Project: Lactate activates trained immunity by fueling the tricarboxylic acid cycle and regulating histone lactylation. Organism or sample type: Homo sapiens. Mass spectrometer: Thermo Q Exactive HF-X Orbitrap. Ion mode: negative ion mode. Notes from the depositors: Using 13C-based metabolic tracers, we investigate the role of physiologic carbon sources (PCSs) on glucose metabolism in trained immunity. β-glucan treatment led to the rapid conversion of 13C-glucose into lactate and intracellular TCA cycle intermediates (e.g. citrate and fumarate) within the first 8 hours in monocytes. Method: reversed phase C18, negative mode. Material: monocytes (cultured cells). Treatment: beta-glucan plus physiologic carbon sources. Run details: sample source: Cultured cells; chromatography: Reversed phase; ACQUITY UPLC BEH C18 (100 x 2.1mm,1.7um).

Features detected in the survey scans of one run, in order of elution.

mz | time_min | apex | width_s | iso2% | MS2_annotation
279.197 | 8.44 | 6.9e5 | 4 | - | FA 17:3;O, C17H28O3 [M-H]-
313.239 | 8.46 | 2.9e5 | 3 | - | FA 18:1;O2, C18H34O4 [M-H]-
359.224 | 8.49 | 9.1e5 | 5 | 2 |
335.224 | 8.52 | 1.0e6 | 4 | 2 | C20H31O4-
263.166 | 8.52 | 8.5e5 | 3 | 1 | C16H23O3-
112.052 | 8.52 | 3.6e5 | 11 | - |
89.025 | 8.54 | 6.8e5 | 7 | - |
112.986 | 8.55 | 7.2e5 | 15 | - | C2F3O2-
89.025 | 8.56 | 5.7e5 | 3 | - |
241.181 | 8.56 | 3.8e5 | 5 | - | C14H25O3-
361.239 | 8.56 | 2.1e5 | 19 | - | C22H33O4-
293.213 | 8.66 | 3.1e5 | 5 | 2 | C18H29O3-
295.228 | 8.69 | 9.1e5 | 3 | 1 |
241.181 | 8.70 | 7.0e5 | 4 | 1 | C14H25O3-
337.239 | 8.70 | 2.1e5 | 8 | - | C20H33O4-
112.052 | 8.74 | 3.6e5 | 15 | - |
293.176 | 8.76 | 1.1e6 | 6 | 1 |
112.986 | 8.76 | 8.5e5 | 16 | - | C2F3O2-
89.025 | 8.76 | 8.0e5 | 16 | - |
367.245 | 8.76 | 7.6e5 | 6 | 35 |
110.976 | 8.76 | 4.0e5 | 5 | - |
317.213 | 8.83 | 6.9e5 | 4 | 3 |
335.224 | 8.83 | 2.8e5 | 6 | 2 | C20H31O4-
293.213 | 8.84 | 2.0e6 | 4 | 1 | C18H29O3-
540.274 | 8.84 | 3.5e5 | 9 | 5 | C27H43NO8P-
267.197 | 8.90 | 9.6e5 | 4 | - |
265.148 | 8.91 | 2.4e6 | 4 | 4 | C12H26O4S [M-H]-
277.181 | 8.91 | 9.1e5 | 6 | 1 | C17H25O3-
341.213 | 8.91 | 4.8e5 | 4 | - |
317.213 | 8.93 | 3.8e5 | 4 | - |
295.228 | 8.95 | 1.3e7 | 5 | 2 |
363.216 | 8.95 | 5.3e5 | 5 | 2 | C19H32NaO5-
297.153 | 8.96 | 4.7e5 | 5 | 4 | C16H25O3S-
243.197 | 9.02 | 1.1e6 | 4 | - | C14H27O3-
343.229 | 9.07 | 6.3e6 | 5 | 2 |
411.216 | 9.07 | 2.4e5 | 4 | - |
250.145 | 9.07 | 2.3e5 | 3 | - |
223.171 | 9.08 | 4.0e5 | 4 | - |
112.052 | 9.10 | 3.9e5 | 14 | - |
319.228 | 9.11 | 1.8e7 | 3 | 2 |
387.216 | 9.11 | 6.8e5 | 4 | - | C21H32NaO5-
309.175 | 9.17 | 4.4e5 | 4 | - |
89.025 | 9.18 | 5.9e5 | 12 | - |
405.229 | 9.20 | 6.6e5 | 6 | 3 |
311.169 | 9.23 | 2.4e6 | 5 | 4 | C17H27O3S-
345.244 | 9.23 | 8.8e5 | 11 | 2 |
297.244 | 9.23 | 7.9e5 | 4 | - | C18H33O3-
321.244 | 9.25 | 9.0e5 | 4 | 1 |
540.273 | 9.25 | 2.3e5 | 6 | 4 | C27H43NO8P-
269.213 | 9.27 | 1.0e6 | 5 | 1 | C16H29O3-
317.213 | 9.29 | 6.8e5 | 3 | - |
319.228 | 9.30 | 1.5e6 | 4 | - |
112.986 | 9.32 | 7.0e5 | 30 | - |
691.541 | 9.36 | 2.3e5 | 18 | 10 |
343.229 | 9.38 | 2.3e6 | 4 | 2 |
341.213 | 9.38 | 4.9e5 | 4 | - |
323.260 | 9.38 | 3.2e5 | 4 | - |
321.244 | 9.38 | 2.7e5 | 5 | - |
89.025 | 9.40 | 5.3e5 | 45 | - |
249.186 | 9.40 | 3.6e5 | 4 | - |
295.228 | 9.43 | 2.7e6 | 4 | - | C18H31O3-
595.290 | 9.44 | 1.3e6 | 4 | 5 | LPI 18:2, C27H49O12P [M-H]-
347.172 | 9.44 | 8.8e5 | 4 | 5 |
666.061 | 9.44 | 2.6e5 | 4 | 10 |
299.260 | 9.44 | 2.4e5 | 13 | - |
325.185 | 9.47 | 1.6e6 | 7 | 4 | C18H29O3S-
347.260 | 9.47 | 5.0e5 | 10 | 2 | C22H35O3-
225.186 | 9.47 | 3.3e5 | 6 | - |
345.244 | 9.47 | 2.7e5 | 5 | - |
112.052 | 9.49 | 3.4e5 | 29 | - |
297.244 | 9.49 | 3.3e5 | 6 | - | C18H33O3-
386.238 | 9.52 | 2.8e6 | 6 | - |
643.291 | 9.52 | 7.4e5 | 6 | 6 | LPI 22:6, C31H49O12P [M-H]-
619.292 | 9.54 | 1.0e7 | 5 | 6 | LPI 20:4, C29H49O12P [M-H]-
595.290 | 9.54 | 1.9e6 | 6 | 5 | LPI 18:2, C27H49O12P [M-H]-
568.270 | 9.54 | 1.1e6 | 6 | 6 | C28H43NO9P-
512.300 | 9.54 | 3.1e5 | 7 | - | LPC 14:0, C22H46NO7P [M+HCOO]-
555.275 | 9.56 | 1.2e6 | 5 | 5 | LPG 22:6, C28H45O9P [M-H]-
652.328 | 9.56 | 5.5e5 | 5 | - |
269.212 | 9.56 | 3.1e5 | 6 | - |
275.202 | 9.56 | 2.5e5 | 6 | - |
531.273 | 9.56 | 2.2e5 | 6 | - | LPG 20:4, C26H45O9P [M-H]-
507.273 | 9.59 | 7.1e6 | 5 | 4 |
271.228 | 9.59 | 2.6e6 | 5 | - |
399.269 | 9.59 | 2.1e5 | 7 | - |
362.238 | 9.62 | 6.4e6 | 5 | 4 |
345.244 | 9.62 | 2.5e5 | 7 | - |
450.263 | 9.65 | 8.2e5 | 6 | - | LPE 16:1, C21H42NO7P [M-H]-
495.252 | 9.65 | 4.6e5 | 6 | - | C26H40O7P-
538.315 | 9.68 | 7.1e5 | 6 | - |
339.201 | 9.68 | 2.8e5 | 13 | - |
686.335 | 9.68 | 2.5e5 | 6 | - |
327.233 | 9.68 | 2.0e5 | 8 | - | C22H31O2-
564.332 | 9.70 | 6.9e6 | 5 | 4 | LPC 18:2, C26H50NO7P [M+HCOO]-
656.323 | 9.70 | 2.3e6 | 10 | 7 |
632.323 | 9.70 | 3.9e5 | 10 | - | C28H52NNaO11P-
621.306 | 9.70 | 3.3e5 | 6 | 10 | LPI 20:3, C29H51O12P [M-H]-
509.268 | 9.73 | 9.4e6 | 8 | 4 | C27H42O7P-
509.289 | 9.73 | 3.1e6 | 4 | - |
297.244 | 9.73 | 2.5e6 | 6 | - | C18H33O3-
461.268 | 9.73 | 1.0e6 | 8 | 4 | C23H42O7P-
571.290 | 9.73 | 6.8e5 | 5 | - | LPI 16:0, C25H49O12P [M-H]-
279.233 | 9.73 | 2.6e5 | 6 | - |
608.321 | 9.73 | 2.1e5 | 6 | - |
524.278 | 9.76 | 8.2e7 | 9 | 5 |
483.273 | 9.76 | 1.4e7 | 5 | 10 | LPG 16:0, C22H45O9P [M-H]-
388.253 | 9.76 | 1.5e6 | 6 | - |
131.072 | 9.76 | 8.3e5 | 9 | - |
1049.567 | 9.76 | 3.7e5 | 5 | - |
580.327 | 9.76 | 3.0e5 | 9 | - |
131.073 | 9.76 | 2.6e5 | 9 | - |
131.323 | 9.76 | 2.5e5 | 9 | - |
612.333 | 9.78 | 4.0e7 | 4 | 6 | LPC 22:6, C30H50NO7P [M+HCOO]-
325.218 | 9.78 | 4.9e5 | 4 | - |
552.309 | 9.78 | 4.3e5 | 4 | - | C29H47NO7P-
153.085 | 9.78 | 4.1e5 | 4 | - |
526.314 | 9.78 | 2.5e5 | 8 | 74 |
500.279 | 9.79 | 1.6e7 | 4 | 3 |
588.332 | 9.79 | 1.5e7 | 4 | 5 | LPC 20:4, C28H50NO7P [M+HCOO]-
301.218 | 9.79 | 6.4e6 | 4 | - | FA 20:5, C20H30O2 [M-H]-
227.202 | 9.79 | 9.1e5 | 4 | - |
564.332 | 9.80 | 1.8e7 | 5 | 5 | LPC 18:2, C26H50NO7P [M+HCOO]-
476.279 | 9.80 | 1.8e7 | 4 | 3 | LPE 18:2, C23H44NO7P [M-H]-
597.305 | 9.80 | 6.9e5 | 4 | - | LPI 18:1, C27H51O12P [M-H]-
527.298 | 9.80 | 5.0e5 | 4 | - |
509.289 | 9.83 | 6.2e6 | 3 | 3 |
277.218 | 9.83 | 4.7e6 | 5 | 2 |
504.310 | 9.83 | 2.6e5 | 7 | - | C25H47NO7P-
606.342 | 9.85 | 3.6e5 | 5 | - |
323.260 | 9.86 | 8.0e5 | 5 | - |
502.294 | 9.86 | 5.5e5 | 10 | - | LPE 20:3, C25H46NO7P [M-H]-
526.294 | 9.89 | 8.9e6 | 10 | 4 |
253.218 | 9.91 | 8.4e6 | 7 | - |
614.349 | 9.91 | 2.5e6 | 5 | 6 | LPC 22:5, C30H52NO7P [M+HCOO]-
368.281 | 9.91 | 1.4e6 | 5 | - |
584.322 | 9.91 | 6.9e5 | 8 | - |
463.283 | 9.94 | 2.7e6 | 9 | - | C23H44O7P-
659.509 | 9.94 | 2.1e6 | 5 | - |
438.271 | 9.94 | 9.2e5 | 5 | - |
535.303 | 9.94 | 7.0e5 | 7 | - | LPG 20:2, C26H49O9P [M-H]-
327.233 | 9.97 | 6.5e8 | 6 | 3 |
452.279 | 9.97 | 3.5e7 | 5 | 3 |
283.243 | 9.97 | 4.8e6 | 6 | - | C21H31-
460.283 | 9.97 | 2.7e6 | 5 | - |
393.242 | 9.97 | 1.1e6 | 5 | - | C19H38O6P-
297.244 | 9.97 | 9.0e5 | 6 | - |
590.347 | 9.97 | 6.1e5 | 6 | - | LPC 20:3, C28H52NO7P [M+HCOO]-
113.072 | 9.97 | 3.4e5 | 8 | - |
540.331 | 9.99 | 6.8e7 | 6 | 4 | LPC 16:0, C24H50NO7P [M+HCOO]-
480.310 | 9.99 | 1.1e6 | 8 | - |
135.085 | 9.99 | 7.0e5 | 8 | - |
610.339 | 9.99 | 4.3e5 | 8 | - | C28H53NO11P-
303.233 | 10.02 | 3.6e8 | 5 | 2 |
75.810 | 10.02 | 3.5e6 | 5 | - |
75.810 | 10.02 | 1.2e6 | 5 | - |
528.309 | 10.02 | 7.9e5 | 5 | - | LPE 22:4, C27H48NO7P [M-H]-
447.276 | 10.02 | 4.9e5 | 6 | - |
281.249 | 10.02 | 2.3e5 | 9 | - |
299.260 | 10.05 | 6.7e6 | 9 | - | C18H35O3-
407.257 | 10.05 | 3.5e6 | 5 | - | C20H40O6P-
323.260 | 10.05 | 1.0e6 | 9 | - |
423.276 | 10.05 | 3.8e5 | 8 | - |
349.242 | 10.05 | 3.6e5 | 10 | - |
379.280 | 10.05 | 3.4e5 | 11 | - |
279.233 | 10.07 | 3.1e8 | 5 | 2 |
478.294 | 10.07 | 3.7e7 | 5 | 3 |
723.500 | 10.07 | 1.6e6 | 6 | 11 | C41H72O8P-
568.327 | 10.07 | 7.1e5 | 5 | - |
773.517 | 10.07 | 5.7e5 | 6 | - | C45H74O8P-
490.294 | 10.07 | 5.3e5 | 6 | - |
399.276 | 10.07 | 3.0e5 | 6 | - |
311.169 | 10.07 | 2.0e5 | 5 | - |
599.321 | 10.10 | 3.3e7 | 6 | 5 | LPI 18:0, C27H53O12P [M-H]-
566.348 | 10.10 | 1.1e7 | 6 | 5 | LPC 18:1, C26H52NO7P [M+HCOO]-
537.320 | 10.10 | 2.9e5 | 11 | - | LPG 20:1, C26H51O9P [M-H]-
511.304 | 10.13 | 3.6e7 | 5 | 4 | LPG 18:0, C24H49O9P [M-H]-
524.299 | 10.13 | 3.3e6 | 8 | - | LPS 18:0, C24H48NO9P [M-H]-
267.233 | 10.13 | 1.7e6 | 5 | - |
616.364 | 10.13 | 7.6e5 | 6 | - | LPC 22:4, C30H54NO7P [M+HCOO]-
534.320 | 10.13 | 7.0e5 | 6 | - |
329.249 | 10.15 | 1.0e8 | 10 | - | C22H33O2-
436.284 | 10.15 | 2.0e7 | 6 | 2 | C21H43NO6P-
608.358 | 10.15 | 1.6e6 | 5 | - |
524.336 | 10.18 | 4.2e6 | 6 | - |
508.305 | 10.18 | 4.5e5 | 8 | - | C24H47NO8P-
449.312 | 10.18 | 4.3e5 | 6 | - |
329.258 | 10.18 | 3.4e5 | 6 | - |
594.342 | 10.18 | 2.7e5 | 8 | - |
466.294 | 10.21 | 1.7e6 | 5 | - | LPE 17:0, C22H46NO7P [M-H]-
447.289 | 10.21 | 1.1e6 | 5 | - | C23H44O6P-
661.525 | 10.21 | 1.1e6 | 8 | 8 |
329.237 | 10.21 | 6.9e5 | 8 | - |
504.310 | 10.21 | 5.5e5 | 7 | - | LPE 20:2, C25H48NO7P [M-H]-
522.320 | 10.21 | 4.4e5 | 8 | - |
317.249 | 10.21 | 2.7e5 | 8 | - |
305.249 | 10.23 | 4.9e7 | 10 | 2 | C20H34O2 [M-H]-
342.248 | 10.23 | 1.5e6 | 6 | - |
554.348 | 10.23 | 1.2e6 | 5 | - |
76.314 | 10.23 | 5.1e5 | 8 | - |
462.299 | 10.26 | 9.7e7 | 6 | 3 | C23H46NO6P [M-H]-
